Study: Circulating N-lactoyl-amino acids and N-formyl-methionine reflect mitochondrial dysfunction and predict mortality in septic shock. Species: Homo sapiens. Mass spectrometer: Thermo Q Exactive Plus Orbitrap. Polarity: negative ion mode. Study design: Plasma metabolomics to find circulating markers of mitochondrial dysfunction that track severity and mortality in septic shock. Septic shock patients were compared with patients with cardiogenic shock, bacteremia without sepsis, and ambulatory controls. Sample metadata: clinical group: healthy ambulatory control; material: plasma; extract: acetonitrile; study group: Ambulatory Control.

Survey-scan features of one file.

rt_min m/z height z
5.85 469.030 5.8e7 1
5.85 551.033 3.1e7 1
5.85 633.036 1.6e7 1
5.85 715.039 8.3e6 1
5.85 373.011 1.3e6 -
5.85 206.005 1.3e6 -
5.85 879.045 1.2e6 1
5.85 452.014 7.7e5 -
5.85 455.014 7.5e5 -
5.85 985.009 7.1e5 1
5.85 70.340 6.5e5 -
5.87 370.011 1.2e6 1
5.87 697.998 1.0e6 -
5.89 82.003 8.7e5 -
5.91 145.062 2.6e7 1
5.91 227.065 2.2e7 1
5.91 309.068 7.7e6 1
5.91 391.071 5.5e6 1
5.91 473.074 3.5e6 1
5.91 555.077 2.5e6 1
5.91 167.044 1.4e6 -
5.91 127.051 1.3e6 -
5.91 637.081 1.2e6 1
5.91 249.047 1.1e6 -
5.91 331.050 8.9e5 -
5.91 413.053 8.4e5 -
5.91 140.999 8.1e5 -
5.91 719.084 8.0e5 1
5.91 128.035 7.3e5 -
5.91 961.048 7.1e5 -
5.93 124.002 2.4e7 1
5.93 141.012 5.4e6 -
5.95 141.023 5.5e6 1
5.95 154.062 3.5e6 1
5.95 141.035 9.3e5 -
5.97 107.046 3.8e6 -
5.97 104.036 2.2e6 -
5.97 236.065 2.0e6 1
5.99 141.024 4.1e6 1
5.99 186.038 4.0e6 1
5.99 141.026 1.6e6 -
5.99 353.055 1.2e6 -
5.99 271.052 1.2e6 -
5.99 435.058 9.3e5 -
5.99 350.045 8.1e5 -
6.00 189.049 6.5e6 -
6.00 140.962 3.0e6 -
6.00 141.071 1.6e6 -
6.00 432.048 7.3e5 -
6.00 140.992 7.1e5 -
6.00 268.042 6.6e5 -
6.02 213.050 1.5e6 -
6.02 131.046 1.4e6 -
6.04 215.068 2.0e6 -
6.04 237.049 1.2e6 -
6.04 140.997 7.8e5 -
6.10 146.046 1.8e6 -
6.10 131.083 1.2e6 -
6.10 250.081 8.8e5 -
6.10 338.095 7.7e5 -
6.10 168.078 7.2e5 -
6.10 250.031 7.1e5 -
6.10 168.028 7.0e5 -
6.12 256.092 2.3e6 -
6.12 174.088 1.8e6 -
6.12 455.129 7.8e5 -
6.12 179.056 7.8e5 -
6.12 119.017 7.2e5 -
6.12 449.108 7.0e5 -
6.16 141.012 4.8e6 -
6.16 141.037 7.9e5 -
6.18 122.022 2.1e6 -
6.18 591.025 1.3e6 -
6.18 182.013 8.9e5 -
6.18 532.983 8.5e5 -
6.18 142.996 7.1e5 -
6.20 656.997 5.8e6 1
6.20 141.012 5.4e6 -
6.20 410.988 4.7e6 1
6.20 739.000 3.6e6 1
6.20 140.961 2.9e6 1
6.20 903.006 1.5e6 1
6.20 697.998 9.5e5 2
6.20 586.974 6.8e5 -
6.22 633.036 1.5e7 1
6.22 715.039 8.2e6 1
6.22 141.022 3.8e6 -
6.22 797.042 2.7e6 1
6.22 553.038 1.1e6 1
6.22 709.980 1.1e6 1
6.22 750.980 1.0e6 1
6.22 627.976 9.9e5 2
6.22 926.968 9.3e5 1
6.22 961.047 7.0e5 1
6.23 345.016 1.2e7 1
6.23 263.013 1.0e7 1
6.23 427.019 7.2e6 1
6.23 574.994 7.0e6 1
6.23 509.022 5.3e6 1
6.23 492.991 5.0e6 1
